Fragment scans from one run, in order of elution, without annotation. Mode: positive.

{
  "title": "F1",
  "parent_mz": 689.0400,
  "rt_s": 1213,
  "ms2": [[442.738, 6], [518.623, 5], [545.158, 5], [609.101, 8], [643.471, 5], [651.041, 44], [651.756, 17], [653.082, 100], [657.194, 11]]
}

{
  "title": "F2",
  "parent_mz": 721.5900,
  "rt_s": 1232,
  "ms2": [[467.326, 37], [473.229, 3], [495.296, 100], [496.220, 3]]
}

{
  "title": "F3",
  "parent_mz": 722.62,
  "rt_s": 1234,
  "ms2": [[467.330, 27], [468.268, 8], [495.292, 100], [496.311, 27]]
}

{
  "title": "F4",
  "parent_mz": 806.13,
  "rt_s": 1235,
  "ms2": [[535.202, 8], [552.158, 20], [598.286, 15], [660.200, 10], [670.237, 6], [686.297, 15], [719.420, 54], [721.351, 100], [724.614, 8], [768.833, 9], [788.297, 24]]
}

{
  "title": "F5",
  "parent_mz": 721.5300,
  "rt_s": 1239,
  "ms2": [[284.211, 3], [311.083, 3], [467.227, 35], [472.927, 6], [495.210, 100], [591.577, 5], [653.569, 3], [703.295, 3]]
}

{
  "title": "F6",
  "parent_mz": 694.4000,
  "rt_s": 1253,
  "ms2": [[514.434, 18], [524.710, 25], [603.086, 24], [608.109, 42], [609.444, 23], [614.224, 30], [623.171, 30], [634.216, 50], [635.241, 56], [636.162, 28], [649.174, 23], [655.900, 33], [657.094, 27], [662.117, 100], [663.476, 37], [667.297, 18], [676.333, 31], [677.066, 25]]
}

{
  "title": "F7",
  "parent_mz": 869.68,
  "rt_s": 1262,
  "ms2": [[305.034, 4], [427.995, 4], [579.718, 3], [591.305, 100], [592.433, 43], [614.401, 5], [667.556, 4], [698.927, 18], [749.602, 7], [783.616, 4], [784.426, 5], [785.172, 4]]
}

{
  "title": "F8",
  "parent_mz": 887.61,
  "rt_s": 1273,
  "ms2": [[462.528, 4], [531.407, 25], [546.655, 3], [548.505, 4], [558.807, 4], [590.161, 6], [591.149, 100], [593.325, 5], [607.055, 11], [608.298, 4], [609.386, 60], [801.414, 7], [827.431, 3], [869.158, 35]]
}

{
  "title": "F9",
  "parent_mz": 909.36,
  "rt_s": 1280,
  "ms2": [[537.340, 12], [550.724, 5], [551.649, 9], [554.977, 5], [587.083, 6], [587.743, 5], [613.096, 20], [621.127, 5], [631.159, 100], [632.225, 9], [654.428, 5], [680.426, 14], [739.502, 9], [809.636, 5], [822.977, 5], [824.542, 5], [863.528, 5], [877.121, 5]]
}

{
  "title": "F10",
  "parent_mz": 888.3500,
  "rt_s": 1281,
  "ms2": [[531.287, 4], [550.361, 3], [559.191, 5], [590.552, 5], [591.223, 100], [592.149, 39], [608.279, 9], [609.218, 42], [610.131, 21], [802.485, 4], [803.428, 5], [827.297, 4], [869.318, 35], [870.277, 32]]
}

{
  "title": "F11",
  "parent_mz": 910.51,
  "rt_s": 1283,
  "ms2": [[537.228, 12], [538.032, 3], [554.970, 3], [587.249, 10], [588.098, 5], [613.146, 29], [614.083, 13], [631.071, 100], [632.175, 25], [654.690, 4], [669.101, 4], [739.527, 5], [740.860, 9]]
}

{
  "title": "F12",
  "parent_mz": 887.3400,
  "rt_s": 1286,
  "ms2": [[531.197, 5], [536.260, 4], [559.262, 8], [591.175, 100], [607.229, 20], [607.942, 5], [609.317, 42], [717.334, 4], [802.550, 5], [850.328, 6], [869.265, 36]]
}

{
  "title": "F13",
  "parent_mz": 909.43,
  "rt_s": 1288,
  "ms2": [[423.850, 4], [537.359, 7], [551.138, 7], [555.097, 7], [557.227, 4], [574.258, 5], [582.242, 4], [587.117, 20], [613.160, 23], [614.215, 8], [620.940, 3], [630.512, 17], [631.202, 100], [632.347, 11], [659.625, 6], [670.848, 3], [823.244, 4]]
}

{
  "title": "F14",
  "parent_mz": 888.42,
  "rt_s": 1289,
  "ms2": [[531.305, 7], [535.946, 3], [590.596, 3], [591.230, 100], [592.251, 30], [608.268, 4], [609.289, 24], [610.249, 6], [851.135, 6], [869.338, 37], [870.449, 8]]
}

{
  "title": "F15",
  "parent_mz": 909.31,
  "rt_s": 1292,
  "ms2": [[537.356, 6], [551.488, 4], [555.254, 4], [569.489, 6], [576.327, 4], [587.253, 19], [599.124, 5], [613.118, 28], [630.453, 7], [631.182, 100], [687.342, 4]]
}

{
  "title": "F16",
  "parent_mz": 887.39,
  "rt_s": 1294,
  "ms2": [[485.217, 5], [531.177, 13], [547.985, 6], [575.008, 3], [591.232, 100], [607.127, 34], [608.277, 19], [609.207, 40], [717.089, 3], [801.457, 7], [868.309, 4], [869.380, 43]]
}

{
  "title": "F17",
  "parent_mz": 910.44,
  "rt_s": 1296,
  "ms2": [[537.330, 13], [538.463, 8], [551.521, 7], [552.683, 4], [555.189, 3], [556.272, 5], [575.386, 3], [587.253, 15], [613.238, 20], [614.181, 9], [630.426, 4], [631.127, 100], [632.080, 35], [739.647, 5], [842.504, 3], [849.967, 4]]
}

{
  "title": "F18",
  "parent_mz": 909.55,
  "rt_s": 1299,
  "ms2": [[537.196, 19], [555.151, 12], [587.242, 11], [613.164, 25], [614.222, 3], [631.117, 100], [632.133, 25], [654.324, 5]]
}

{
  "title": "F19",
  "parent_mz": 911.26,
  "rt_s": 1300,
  "ms2": [[537.179, 4], [538.440, 16], [551.431, 13], [552.375, 11], [555.093, 4], [570.214, 4], [587.214, 5], [588.208, 12], [589.340, 5], [613.070, 7], [614.157, 24], [631.129, 33], [632.073, 100], [633.206, 11], [741.349, 4], [826.394, 5], [878.848, 4], [909.655, 9]]
}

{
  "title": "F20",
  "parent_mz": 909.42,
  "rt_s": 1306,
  "ms2": [[537.400, 14], [555.071, 9], [569.442, 4], [587.233, 23], [598.858, 3], [613.155, 27], [621.333, 5], [629.883, 3], [631.120, 100], [632.196, 9], [654.216, 4], [666.266, 3], [824.252, 5]]
}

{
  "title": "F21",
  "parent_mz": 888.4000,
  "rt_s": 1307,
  "ms2": [[531.436, 10], [559.254, 7], [591.209, 100], [592.308, 29], [608.196, 8], [609.303, 35], [610.273, 11], [869.334, 30], [870.397, 15]]
}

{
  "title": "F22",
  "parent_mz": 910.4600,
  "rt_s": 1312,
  "ms2": [[537.368, 15], [551.333, 6], [555.108, 6], [569.040, 3], [587.261, 14], [613.189, 13], [614.148, 6], [631.143, 100], [632.131, 34], [670.171, 3]]
}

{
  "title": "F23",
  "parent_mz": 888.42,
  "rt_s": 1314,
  "ms2": [[531.373, 12], [532.292, 4], [559.162, 5], [591.252, 100], [592.225, 32], [608.034, 7], [609.201, 33], [610.249, 10], [869.285, 21], [870.268, 6]]
}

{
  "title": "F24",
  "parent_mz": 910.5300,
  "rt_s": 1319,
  "ms2": [[537.334, 17], [538.509, 6], [552.546, 4], [555.063, 7], [568.245, 3], [587.205, 9], [588.190, 6], [613.157, 24], [614.155, 7], [618.551, 3], [631.090, 100], [632.128, 35], [824.955, 3]]
}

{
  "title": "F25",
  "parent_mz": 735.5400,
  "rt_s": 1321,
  "ms2": [[481.266, 30], [495.211, 100]]
}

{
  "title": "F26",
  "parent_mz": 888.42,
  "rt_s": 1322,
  "ms2": [[531.328, 11], [591.200, 100], [592.205, 25], [608.233, 7], [609.191, 20], [610.344, 7], [869.341, 29], [870.341, 8]]
}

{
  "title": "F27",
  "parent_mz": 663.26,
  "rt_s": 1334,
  "ms2": [[495.145, 24], [551.085, 66], [551.934, 6], [607.188, 100], [646.473, 5]]
}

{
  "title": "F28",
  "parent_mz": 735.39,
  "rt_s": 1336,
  "ms2": [[481.149, 34], [494.557, 31], [495.305, 100]]
}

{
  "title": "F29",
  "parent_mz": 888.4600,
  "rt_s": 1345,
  "ms2": [[531.295, 17], [532.145, 9], [537.338, 5], [591.220, 100], [592.220, 33], [609.212, 44], [610.240, 8], [869.360, 36], [870.137, 12]]
}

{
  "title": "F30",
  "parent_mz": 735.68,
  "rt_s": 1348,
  "ms2": [[311.135, 7], [327.065, 6], [472.975, 8], [481.283, 27], [482.212, 5], [495.219, 100], [496.220, 37]]
}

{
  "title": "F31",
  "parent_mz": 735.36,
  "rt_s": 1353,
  "ms2": [[353.149, 6], [454.886, 3], [480.859, 4], [481.499, 13], [495.204, 100]]
}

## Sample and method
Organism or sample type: Moorea producens
Extract: dichloromethane/methanol 2:1, dissolved in acetonitrile
Material: crude extract of filaments
Method: LCQ Advantage, LC-MS
Medium: SW-BG11
Strain: JHB
Treatment: none (control medium)
Project: Moorea producens JHB Metabolome
